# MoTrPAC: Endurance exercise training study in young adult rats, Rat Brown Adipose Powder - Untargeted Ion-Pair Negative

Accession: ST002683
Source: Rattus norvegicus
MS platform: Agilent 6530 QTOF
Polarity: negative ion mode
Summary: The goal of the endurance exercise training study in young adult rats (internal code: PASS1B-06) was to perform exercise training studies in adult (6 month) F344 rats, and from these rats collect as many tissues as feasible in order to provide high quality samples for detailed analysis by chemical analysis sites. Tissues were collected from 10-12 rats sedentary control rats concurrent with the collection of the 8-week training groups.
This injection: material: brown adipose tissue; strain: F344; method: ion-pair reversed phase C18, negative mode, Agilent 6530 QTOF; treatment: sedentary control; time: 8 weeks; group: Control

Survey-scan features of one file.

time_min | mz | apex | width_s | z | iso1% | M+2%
9.92 | 679.040 | 2.6e3 | 6 | - | - | -
9.92 | 1089.131 | 2.3e3 | 6 | 1 | 46 | -
9.92 | 627.049 | 2.2e3 | 6 | - | - | -
9.92 | 788.001 | 2.1e3 | 5 | 1 | 42 | -
9.94 | 897.015 | 9.5e3 | 5 | 1 | 29 | 9
9.94 | 1021.091 | 8.7e3 | 5 | 1 | 32 | 11
9.94 | 657.058 | 7.7e3 | 6 | 1 | 26 | 6
9.94 | 594.062 | 4.4e3 | 7 | 1 | 22 | -
9.94 | 441.041 | 3.2e3 | 7 | - | - | -
9.94 | 526.967 | 2.7e3 | 7 | - | - | -
9.94 | 1043.072 | 2.7e3 | 5 | 1 | 34 | -
9.94 | 969.099 | 2.4e3 | 6 | 1 | 39 | -
9.94 | 773.085 | 2.2e3 | 7 | - | - | -
9.94 | 891.006 | 2.2e3 | 5 | - | - | -
9.96 | 617.959 | 5.1e3 | 9 | 1 | 19 | -
9.96 | 918.999 | 4.3e3 | 5 | 1 | 29 | -
9.96 | 530.008 | 3.3e3 | 5 | - | - | -
9.96 | 702.937 | 2.7e3 | 9 | 1 | 31 | -
9.96 | 1003.974 | 2.2e3 | 6 | 1 | 41 | -
9.96 | 614.927 | 2.2e3 | 8 | 1 | 38 | -
9.97 | 353.005 | 6.4e3 | 6 | - | - | -
9.97 | 780.035 | 3.6e3 | 5 | - | - | -
9.97 | 553.902 | 2.7e3 | 6 | - | - | -
9.99 | 609.130 | 7.1e3 | 12 | 1 | 31 | -
10.01 | 191.020 | 5.4e3 | 10 | - | - | -
10.02 | 405.074 | 2.2e3 | 6 | - | - | -
10.04 | 805.145 | 7.8e3 | 7 | 1 | 55 | 28
10.04 | 298.070 | 2.2e3 | 4 | - | - | -
10.06 | 1089.186 | 4.1e3 | 5 | - | - | -
10.06 | 1111.169 | 3.2e3 | 6 | 1 | 51 | -
10.06 | 827.127 | 2.3e3 | 5 | 1 | 55 | -
10.07 | 706.121 | 6.9e3 | 7 | 1 | 25 | -
10.07 | 791.098 | 3.6e3 | 6 | - | - | -
10.07 | 389.079 | 3.2e3 | 6 | 1 | 19 | -
10.07 | 876.075 | 2.4e3 | 6 | - | - | -
10.09 | 720.144 | 2.4e3 | 17 | 1 | 39 | -
10.11 | 457.604 | 4.7e3 | 6 | 2 | 44 | -
10.11 | 960.177 | 3.6e3 | 6 | 1 | 59 | 31
10.11 | 803.839 | 3.6e3 | 9 | 1 | 25 | -
10.11 | 515.089 | 2.6e3 | 6 | - | - | -
10.12 | 280.159 | 3.2e3 | 57 | - | - | -
10.12 | 605.136 | 2.7e3 | 5 | - | - | -
10.14 | 326.193 | 3.9e3 | 39 | - | - | -
10.14 | 948.186 | 2.6e3 | 6 | 1 | 41 | -
10.14 | 443.125 | 2.4e3 | 4 | - | - | -
10.16 | 700.175 | 2.7e3 | 7 | 1 | 40 | -
10.16 | 668.148 | 2.4e3 | 7 | - | - | -
10.19 | 399.100 | 1.0e4 | 5 | 1 | 12 | -
10.21 | 455.097 | 1.0e4 | 6 | 1 | 23 | -
10.21 | 964.228 | 3.8e3 | 6 | 1 | 27 | -
10.21 | 143.992 | 3.0e3 | 26 | - | - | -
10.21 | 644.147 | 2.8e3 | 6 | 1 | 33 | -
10.21 | 540.073 | 2.6e3 | 6 | - | - | -
10.21 | 161.914 | 2.3e3 | 39 | - | - | -
10.22 | 141.017 | 3.9e3 | 30 | - | - | -
10.24 | 467.182 | 6.5e3 | 6 | 1 | 24 | 14
10.27 | 124.984 | 5.6e3 | 23 | - | - | -
10.27 | 726.172 | 2.5e3 | 5 | - | - | -
10.31 | 422.087 | 3.0e3 | 4 | - | - | -
10.34 | 565.838 | 2.2e3 | 36 | - | - | -
10.36 | 443.253 | 2.3e3 | 7 | - | - | -
10.41 | 345.135 | 8.0e3 | 6 | 1 | 33 | -
10.41 | 694.129 | 4.5e3 | 6 | 1 | 38 | -
10.42 | 303.084 | 5.1e3 | 5 | - | - | -
10.44 | 285.074 | 3.2e3 | 5 | - | - | -
10.44 | 325.066 | 3.0e3 | 5 | - | - | -
10.51 | 911.764 | 2.9e3 | 15 | - | - | -
10.51 | 493.106 | 2.2e3 | 7 | - | - | -
10.52 | 316.921 | 5.7e3 | 13 | - | - | -
10.52 | 826.787 | 3.4e3 | 10 | - | - | -
10.52 | 735.792 | 2.4e3 | 25 | - | - | -
10.54 | 571.854 | 8.0e3 | 12 | - | - | -
10.54 | 741.809 | 4.5e3 | 19 | - | - | -
10.54 | 130.944 | 3.4e3 | 33 | - | - | -
10.56 | 798.234 | 8.1e3 | 5 | 1 | 40 | 21
10.56 | 685.043 | 6.9e3 | 6 | 1 | 27 | -
10.56 | 883.213 | 5.5e3 | 5 | 1 | 38 | -
10.56 | 231.944 | 4.6e3 | 10 | - | - | -
10.56 | 512.115 | 4.4e3 | 7 | 1 | 31 | -
10.56 | 795.260 | 4.4e3 | 5 | 1 | 43 | -
10.56 | 770.022 | 4.1e3 | 6 | 1 | 33 | -
10.56 | 594.049 | 3.9e3 | 6 | - | - | -
10.56 | 1081.380 | 3.8e3 | 4 | - | - | -
10.56 | 509.072 | 3.3e3 | 5 | 1 | 25 | -
10.56 | 530.038 | 2.6e3 | 5 | 1 | 41 | 21
10.56 | 877.195 | 2.6e3 | 4 | 1 | 35 | -
10.56 | 764.005 | 2.4e3 | 6 | - | - | -
10.56 | 1053.168 | 2.4e3 | 5 | - | - | -
10.56 | 527.046 | 2.2e3 | 6 | - | - | -
10.56 | 848.982 | 2.1e3 | 4 | - | - | -
10.57 | 509.140 | 4.4e3 | 6 | 1 | 32 | -
10.57 | 679.028 | 3.5e3 | 6 | 1 | 28 | -
10.57 | 968.191 | 3.0e3 | 5 | 1 | 53 | 29
10.57 | 443.064 | 2.5e3 | 5 | - | - | -
10.59 | 401.899 | 8.3e3 | 11 | - | - | -
10.59 | 486.876 | 7.6e3 | 12 | - | - | -
10.59 | 656.832 | 6.1e3 | 11 | - | - | -
10.60 | 443.125 | 6.8e3 | 5 | 1 | 16 | -
10.60 | 719.907 | 3.9e3 | 12 | - | - | -
10.60 | 650.813 | 3.1e3 | 10 | - | - | -
10.60 | 804.885 | 3.0e3 | 11 | 1 | 20 | -
10.60 | 395.882 | 2.8e3 | 33 | - | - | -
10.62 | 347.149 | 7.1e3 | 5 | - | - | -
10.62 | 225.927 | 6.6e3 | 36 | - | - | -
10.62 | 612.947 | 6.2e3 | 11 | - | - | -
10.62 | 889.863 | 2.2e3 | 10 | - | - | -
10.64 | 877.924 | 8.3e3 | 5 | 1 | 18 | -
10.64 | 634.930 | 3.5e3 | 11 | - | - | -
10.64 | 1129.985 | 2.3e3 | 5 | 1 | 64 | -
10.65 | 782.133 | 5.7e3 | 6 | 1 | 35 | -
10.65 | 962.899 | 4.5e3 | 5 | 1 | 32 | -
10.65 | 1181.043 | 4.2e3 | 4 | 1 | 34 | -
10.65 | 1047.878 | 3.8e3 | 5 | 1 | 25 | -
10.65 | 701.952 | 3.5e3 | 5 | - | - | -
10.65 | 786.929 | 3.0e3 | 5 | 1 | 38 | -
10.65 | 1132.857 | 2.7e3 | 5 | - | - | -
10.65 | 1108.007 | 2.4e3 | 5 | - | - | -
10.65 | 1173.948 | 2.4e3 | 6 | 1 | 53 | -
10.65 | 1151.966 | 2.2e3 | 4 | - | - | -
10.65 | 963.052 | 2.1e3 | 4 | 1 | 42 | -
10.67 | 771.119 | 4.7e3 | 4 | 1 | 27 | -
10.67 | 793.101 | 4.3e3 | 5 | - | - | -
10.67 | 708.122 | 4.0e3 | 5 | 1 | 38 | -
10.67 | 878.078 | 3.0e3 | 5 | - | - | -
10.69 | 832.100 | 3.9e3 | 8 | 1 | 39 | -
10.70 | 1061.064 | 5.4e3 | 9 | 1 | 42 | -
10.70 | 1146.041 | 3.3e3 | 9 | 1 | 40 | -
10.70 | 970.070 | 2.1e3 | 9 | - | - | -
10.72 | 828.113 | 4.4e3 | 8 | 1 | 30 | -
10.72 | 885.093 | 3.8e3 | 7 | 1 | 43 | -
10.72 | 904.105 | 2.6e3 | 7 | 1 | 46 | -
10.72 | 909.661 | 2.4e3 | 7 | 2 | 79 | -
10.74 | 593.021 | 3.3e3 | 7 | 1 | 18 | -
10.75 | 1057.154 | 4.8e3 | 9 | 1 | 44 | 22
10.75 | 482.961 | 4.1e3 | 12 | - | - | -
10.75 | 1047.130 | 2.1e3 | 5 | 1 | 46 | 56
10.77 | 1142.131 | 2.6e3 | 10 | - | - | -
10.82 | 638.031 | 3.0e3 | 8 | - | - | -
10.84 | 417.120 | 2.4e3 | 6 | - | - | -
10.84 | 783.137 | 2.1e3 | 7 | - | - | -
10.85 | 480.114 | 2.1e3 | 5 | 1 | 28 | -
10.87 | 755.075 | 3.7e3 | 6 | - | - | -
10.89 | 561.909 | 2.6e3 | 8 | - | - | -
10.89 | 646.886 | 2.5e3 | 9 | - | - | -
10.89 | 558.899 | 2.4e3 | 10 | - | - | -
10.89 | 521.007 | 2.1e3 | 10 | - | - | -
10.90 | 634.930 | 6.8e3 | 12 | 1 | 13 | -
10.90 | 1034.967 | 6.1e3 | 7 | 1 | 28 | 15
10.90 | 1012.983 | 6.0e3 | 7 | 1 | 31 | 12
10.90 | 766.067 | 5.7e3 | 6 | 1 | 22 | -
10.90 | 1056.948 | 5.0e3 | 7 | 1 | 26 | 12
10.90 | 719.908 | 5.0e3 | 11 | 1 | 22 | -
10.90 | 624.904 | 4.1e3 | 11 | - | - | -
10.90 | 804.885 | 3.5e3 | 13 | 1 | 19 | -
10.90 | 1078.929 | 3.2e3 | 7 | 1 | 40 | -
10.90 | 628.913 | 3.0e3 | 9 | - | - | -
10.90 | 750.134 | 2.5e3 | 8 | - | - | -
10.90 | 697.925 | 2.5e3 | 13 | - | - | -
10.90 | 1100.910 | 2.3e3 | 7 | 1 | 47 | -
10.92 | 606.931 | 2.5e3 | 10 | - | - | -
10.94 | 1023.182 | 6.2e3 | 6 | 1 | 39 | 38
10.94 | 889.863 | 3.2e3 | 12 | - | - | -
10.94 | 713.172 | 2.2e3 | 6 | 1 | 51 | -
10.95 | 907.093 | 3.8e3 | 8 | 1 | 56 | 35
10.95 | 938.023 | 2.3e3 | 7 | 1 | 55 | -
10.97 | 941.031 | 2.2e3 | 6 | 1 | 59 | 55
10.99 | 652.047 | 5.7e3 | 6 | 1 | 27 | -
10.99 | 674.029 | 2.5e3 | 5 | - | - | -
11.04 | 748.115 | 1.0e4 | 7 | 1 | 29 | -
11.05 | 802.122 | 2.4e3 | 7 | 1 | 19 | -
11.09 | 462.192 | 6.6e3 | 12 | 1 | 29 | -
11.12 | 141.017 | 2.7e3 | 18 | - | - | -
11.15 | 316.921 | 3.6e3 | 17 | - | - | -
11.15 | 231.943 | 2.7e3 | 19 | - | - | -
11.17 | 486.876 | 4.6e3 | 21 | - | - | -
11.19 | 571.854 | 5.4e3 | 19 | - | - | -
11.19 | 996.743 | 3.0e3 | 10 | - | - | -
11.20 | 100.934 | 8.5e3 | 25 | - | - | -
11.20 | 194.989 | 5.8e3 | 7 | - | - | -
11.20 | 131.945 | 5.6e3 | 11 | - | - | -
11.20 | 656.832 | 3.8e3 | 20 | - | - | -
11.20 | 911.764 | 2.8e3 | 18 | - | - | -
11.20 | 459.193 | 2.5e3 | 7 | - | - | -
11.22 | 395.149 | 5.7e3 | 11 | 1 | 25 | -
11.22 | 401.899 | 4.9e3 | 17 | - | - | -
11.22 | 116.928 | 4.7e3 | 10 | - | - | -
11.22 | 741.809 | 3.6e3 | 19 | - | - | -
11.22 | 241.011 | 3.6e3 | 8 | - | - | -
11.22 | 62.988 | 3.2e3 | 20 | - | - | -
11.22 | 822.125 | 2.6e3 | 5 | 1 | 56 | -
11.22 | 379.297 | 2.5e3 | 6 | - | - | -
11.22 | 1081.720 | 2.4e3 | 12 | - | - | -
11.24 | 800.144 | 9.1e3 | 6 | 1 | 37 | 13
11.24 | 115.921 | 8.1e3 | 13 | - | - | -
11.24 | 161.914 | 4.5e3 | 52 | - | - | -
11.24 | 826.787 | 3.9e3 | 15 | - | - | -
11.24 | 99.926 | 3.0e3 | 11 | - | - | -
11.25 | 1146.068 | 5.8e3 | 13 | 1 | 50 | 32
11.25 | 1042.221 | 4.4e3 | 6 | 1 | 48 | 29
11.25 | 128.950 | 3.2e3 | 7 | - | - | -
11.25 | 112.986 | 2.2e3 | 7 | - | - | -
11.27 | 126.989 | 3.2e3 | 13 | - | - | -
11.29 | 63.993 | 5.2e3 | 12 | - | - | -
11.29 | 226.994 | 4.3e3 | 11 | - | - | -
11.29 | 561.540 | 2.6e3 | 11 | 2 | 59 | -
11.30 | 1097.632 | 3.5e3 | 6 | 2 | 96 | -
11.32 | 1093.659 | 8.5e3 | 6 | 1 | 47 | -
11.32 | 1127.095 | 7.7e3 | 8 | 1 | 45 | 50
11.32 | 1109.121 | 6.8e3 | 7 | 1 | 46 | 38
11.32 | 546.075 | 6.1e3 | 6 | 2 | 36 | -
11.32 | 1131.104 | 4.3e3 | 7 | 1 | 62 | 35
11.32 | 165.979 | 3.5e3 | 6 | - | - | -
11.32 | 207.012 | 2.7e3 | 6 | - | - | -
11.32 | 1108.623 | 2.7e3 | 5 | 1 | 48 | 51
11.34 | 1104.146 | 5.9e3 | 11 | 2 | 91 | -
11.34 | 1126.118 | 4.4e3 | 9 | - | - | -
11.34 | 1115.639 | 3.6e3 | 6 | 1 | 43 | -
11.34 | 618.203 | 3.0e3 | 6 | 1 | 32 | -
11.34 | 1126.631 | 2.6e3 | 5 | 1 | 48 | -
11.35 | 1014.153 | 4.4e3 | 6 | 1 | 43 | 24
11.35 | 1153.086 | 3.2e3 | 9 | 1 | 52 | 37
11.35 | 1149.082 | 3.0e3 | 9 | 1 | 53 | 58
11.35 | 602.208 | 2.6e3 | 10 | 1 | 37 | -
11.37 | 940.622 | 4.3e3 | 4 | - | - | -
11.39 | 874.117 | 3.2e3 | 5 | - | - | -
11.39 | 889.027 | 2.4e3 | 4 | - | - | -
11.40 | 1065.000 | 8.2e3 | 6 | 1 | 24 | -
11.40 | 852.141 | 6.7e3 | 6 | 1 | 29 | 15
11.40 | 1149.977 | 4.8e3 | 6 | 1 | 32 | 24
11.42 | 1103.144 | 9.7e3 | 7 | - | - | -
11.42 | 1125.124 | 6.4e3 | 5 | - | - | -
11.42 | 1147.107 | 3.3e3 | 6 | - | - | -
11.42 | 551.069 | 2.6e3 | 7 | 1 | 44 | -
11.42 | 1156.057 | 2.4e3 | 7 | 1 | 50 | -
11.45 | 415.212 | 3.4e3 | 5 | - | - | -
11.47 | 402.297 | 6.1e3 | 8 | 1 | 27 | -
11.47 | 399.323 | 5.9e3 | 8 | 1 | 33 | -
11.47 | 549.170 | 3.8e3 | 6 | - | - | -
11.47 | 339.302 | 3.6e3 | 8 | - | - | -
11.47 | 560.275 | 3.5e3 | 5 | 1 | 34 | -
11.49 | 937.060 | 8.4e3 | 6 | 1 | 37 | 19
11.49 | 1107.014 | 4.6e3 | 6 | 1 | 35 | 16
11.50 | 852.085 | 8.3e3 | 6 | 1 | 28 | 15
11.50 | 915.078 | 8.2e3 | 6 | 1 | 25 | 14
11.50 | 1022.036 | 5.9e3 | 6 | 1 | 35 | 12
11.50 | 1191.992 | 3.5e3 | 6 | 1 | 37 | -
11.50 | 432.181 | 2.2e3 | 7 | - | - | -
11.52 | 1055.348 | 3.8e3 | 5 | 1 | 37 | -
11.52 | 1140.328 | 2.1e3 | 5 | - | - | -
11.54 | 369.239 | 3.7e3 | 6 | - | - | -
11.55 | 231.944 | 5.5e3 | 38 | - | - | -
11.55 | 712.124 | 2.3e3 | 7 | 1 | 41 | -
11.55 | 967.057 | 2.2e3 | 10 | - | - | -
11.55 | 882.079 | 2.1e3 | 8 | - | - | -
11.57 | 637.286 | 4.8e3 | 5 | 1 | 32 | 9
11.57 | 818.010 | 3.5e3 | 9 | 2 | 74 | -
11.59 | 866.158 | 2.5e3 | 7 | 1 | 40 | 18
11.65 | 343.260 | 2.3e3 | 7 | - | - | -
11.67 | 1122.189 | 6.4e3 | 8 | 1 | 43 | 33
11.67 | 1144.170 | 2.6e3 | 8 | 1 | 46 | 27
11.69 | 168.990 | 6.9e3 | 5 | - | - | -
11.69 | 477.184 | 6.9e3 | 6 | 1 | 17 | -
11.74 | 784.150 | 7.6e3 | 5 | 1 | 34 | -
11.74 | 357.313 | 3.5e3 | 10 | 1 | 38 | -
11.74 | 380.032 | 2.1e3 | 8 | - | - | -
11.77 | 756.184 | 3.4e3 | 6 | 1 | 44 | -
11.79 | 465.228 | 2.3e3 | 5 | - | - | -
11.82 | 725.117 | 5.0e3 | 9 | 2 | 50 | -
11.82 | 485.334 | 2.9e3 | 9 | 1 | 40 | -
11.84 | 259.002 | 2.9e3 | 7 | - | - | -
11.85 | 316.921 | 7.8e3 | 46 | - | - | -
11.90 | 244.987 | 5.6e3 | 10 | - | - | -
11.95 | 343.261 | 4.9e3 | 9 | 1 | 25 | -
11.97 | 401.899 | 8.8e3 | 37 | - | - | -
11.97 | 276.993 | 2.6e3 | 8 | - | - | -
11.99 | 180.990 | 2.8e3 | 12 | - | - | -
12.00 | 1166.697 | 4.3e3 | 20 | - | - | -
12.02 | 656.832 | 7.9e3 | 32 | - | - | -
12.02 | 741.809 | 7.9e3 | 29 | - | - | -
12.02 | 826.787 | 7.1e3 | 30 | - | - | -
12.02 | 996.742 | 5.3e3 | 30 | - | - | -
12.02 | 1081.720 | 4.7e3 | 30 | - | - | -
12.04 | 486.876 | 9.7e3 | 35 | - | - | -
12.04 | 571.854 | 9.3e3 | 33 | - | - | -
12.04 | 357.312 | 3.7e3 | 7 | 1 | 34 | -
12.04 | 1038.020 | 2.3e3 | 17 | - | - | -
12.05 | 211.134 | 2.1e3 | 5 | - | - | -
12.07 | 911.764 | 6.4e3 | 29 | - | - | -
12.10 | 432.272 | 7.0e3 | 7 | 1 | 25 | -
12.10 | 1075.702 | 3.2e3 | 5 | - | - | -
12.10 | 1160.682 | 3.0e3 | 4 | - | - | -
12.10 | 305.022 | 2.6e3 | 21 | - | - | -
12.10 | 387.025 | 2.5e3 | 15 | - | - | -
12.12 | 984.997 | 4.3e3 | 4 | - | - | -
12.12 | 143.992 | 3.6e3 | 11 | - | - | -
12.12 | 390.001 | 2.2e3 | 9 | - | - | -
12.14 | 463.016 | 4.6e3 | 20 | 1 | 22 | -
12.14 | 465.987 | 4.5e3 | 9 | - | - | -
12.14 | 984.707 | 2.8e3 | 19 | - | - | -
12.14 | 304.955 | 2.2e3 | 4 | - | - | -
12.15 | 381.010 | 8.0e3 | 12 | 1 | 15 | -
12.15 | 383.984 | 4.9e3 | 13 | - | - | -
12.15 | 456.998 | 4.2e3 | 8 | - | - | -
12.15 | 459.970 | 4.1e3 | 8 | - | - | -
12.15 | 386.958 | 2.6e3 | 8 | - | - | -
12.15 | 468.961 | 2.3e3 | 5 | - | - | -
12.15 | 539.003 | 2.2e3 | 12 | - | - | -
12.17 | 299.007 | 9.4e3 | 11 | 1 | 12 | -
12.17 | 377.968 | 5.4e3 | 7 | - | - | -
12.17 | 474.843 | 4.0e3 | 8 | - | - | -
12.17 | 729.775 | 3.7e3 | 12 | - | - | -
12.17 | 380.942 | 3.3e3 | 7 | - | - | -
12.17 | 858.130 | 3.1e3 | 7 | 1 | 44 | -
12.17 | 541.974 | 2.6e3 | 5 | - | - | -
12.17 | 808.030 | 2.5e3 | 8 | 1 | 32 | -
12.17 | 899.729 | 2.2e3 | 19 | - | - | -
12.18 | 222.953 | 8.7e3 | 11 | - | - | -
12.18 | 374.993 | 8.3e3 | 9 | 1 | 13 | -
12.18 | 644.798 | 4.5e3 | 13 | - | - | -
12.18 | 559.820 | 4.0e3 | 10 | - | - | -
12.18 | 814.752 | 3.0e3 | 18 | - | - | -
12.18 | 389.865 | 2.5e3 | 9 | - | - | -
12.20 | 301.982 | 4.7e3 | 13 | - | - | -
12.22 | 395.882 | 7.8e3 | 21 | - | - | -
12.23 | 310.904 | 7.3e3 | 16 | - | - | -
12.25 | 234.976 | 2.5e3 | 12 | - | - | -
12.25 | 119.036 | 2.3e3 | 7 | - | - | -
12.25 | 424.050 | 2.3e3 | 7 | - | - | -
12.27 | 389.241 | 4.4e3 | 9 | - | - | -
12.28 | 735.792 | 5.7e3 | 42 | - | - | -
12.28 | 480.860 | 5.1e3 | 22 | - | - | -
12.28 | 427.354 | 3.1e3 | 6 | - | - | -
12.30 | 650.815 | 5.1e3 | 24 | - | - | -
12.30 | 386.229 | 2.5e3 | 6 | - | - | -
12.32 | 430.329 | 3.8e3 | 7 | 1 | 27 | -
12.33 | 276.993 | 2.8e3 | 15 | - | - | -
12.33 | 481.015 | 2.7e3 | 7 | - | - | -
12.35 | 210.151 | 9.0e3 | 6 | - | - | -
12.35 | 565.838 | 5.9e3 | 39 | - | - | -
12.35 | 1160.678 | 2.7e3 | 12 | - | - | -
12.35 | 243.900 | 2.6e3 | 20 | - | - | -
12.37 | 820.770 | 4.6e3 | 30 | - | - | -
12.37 | 905.747 | 4.1e3 | 18 | - | - | -
12.37 | 343.260 | 3.2e3 | 7 | - | - | -
12.37 | 410.053 | 2.6e3 | 7 | - | - | -
12.37 | 311.123 | 2.5e3 | 6 | - | - | -
12.38 | 408.056 | 5.1e3 | 6 | - | - | -
12.38 | 990.725 | 3.1e3 | 65 | - | - | -
12.47 | 850.166 | 6.2e3 | 7 | 1 | 33 | -
12.47 | 924.127 | 4.1e3 | 6 | 1 | 23 | -
12.47 | 1009.105 | 2.7e3 | 7 | 1 | 41 | -
12.47 | 1094.081 | 2.2e3 | 7 | 1 | 45 | -
12.47 | 833.131 | 2.2e3 | 5 | - | - | -
12.47 | 373.014 | 2.1e3 | 20 | - | - | -
12.48 | 405.228 | 2.9e3 | 5 | - | - | -
12.48 | 748.155 | 2.5e3 | 6 | - | - | -
12.48 | 408.204 | 2.1e3 | 4 | - | - | -
12.50 | 449.017 | 2.2e3 | 6 | - | - | -
12.50 | 541.040 | 2.1e3 | 8 | - | - | -
12.52 | 481.019 | 3.9e3 | 24 | 1 | 26 | -
12.52 | 559.032 | 2.5e3 | 14 | - | - | -
12.53 | 557.027 | 2.3e3 | 16 | - | - | -
12.55 | 515.023 | 2.6e3 | 12 | - | - | -
12.55 | 431.025 | 2.4e3 | 24 | - | - | -
12.55 | 309.000 | 2.3e3 | 11 | - | - | -
12.57 | 477.031 | 2.1e3 | 6 | - | - | -
12.58 | 294.985 | 2.9e3 | 5 | - | - | -
12.58 | 595.026 | 2.6e3 | 13 | - | - | -
12.58 | 423.016 | 2.3e3 | 6 | - | - | -
12.58 | 567.029 | 2.2e3 | 14 | - | - | -
12.60 | 629.034 | 2.1e3 | 5 | - | - | -
12.62 | 435.007 | 2.5e3 | 12 | 1 | 34 | -
12.63 | 512.268 | 3.3e3 | 10 | 1 | 30 | -
12.63 | 573.039 | 3.1e3 | 18 | - | - | -
12.63 | 579.034 | 2.7e3 | 12 | - | - | -
12.65 | 1075.701 | 3.0e3 | 60 | - | - | -
12.65 | 599.260 | 2.8e3 | 6 | - | - | -
12.65 | 373.010 | 2.1e3 | 14 | - | - | -
12.67 | 454.050 | 3.6e3 | 6 | - | - | -
12.67 | 484.375 | 3.6e3 | 6 | - | - | -
12.67 | 485.020 | 2.7e3 | 9 | - | - | -
12.67 | 511.020 | 2.3e3 | 24 | - | - | -
12.67 | 359.001 | 2.2e3 | 20 | - | - | -
12.67 | 583.037 | 2.1e3 | 15 | - | - | -
12.68 | 517.018 | 2.5e3 | 26 | - | - | -
12.70 | 569.035 | 2.6e3 | 11 | - | - | -
12.72 | 649.034 | 2.2e3 | 16 | - | - | -
12.73 | 557.036 | 2.9e3 | 8 | 1 | 43 | -
12.73 | 539.026 | 2.8e3 | 18 | - | - | -
12.73 | 599.029 | 2.6e3 | 17 | - | - | -
12.73 | 489.025 | 2.4e3 | 8 | - | - | -
12.75 | 621.036 | 2.9e3 | 13 | - | - | -
12.75 | 509.027 | 2.8e3 | 21 | - | - | -
12.75 | 647.043 | 2.6e3 | 19 | - | - | -
12.75 | 525.028 | 2.5e3 | 30 | - | - | -
12.75 | 589.033 | 2.3e3 | 8 | - | - | -
12.77 | 329.191 | 3.4e3 | 6 | - | - | -
12.77 | 415.015 | 2.6e3 | 53 | - | - | -
12.77 | 373.012 | 2.2e3 | 27 | - | - | -
12.78 | 473.018 | 3.0e3 | 23 | - | - | -
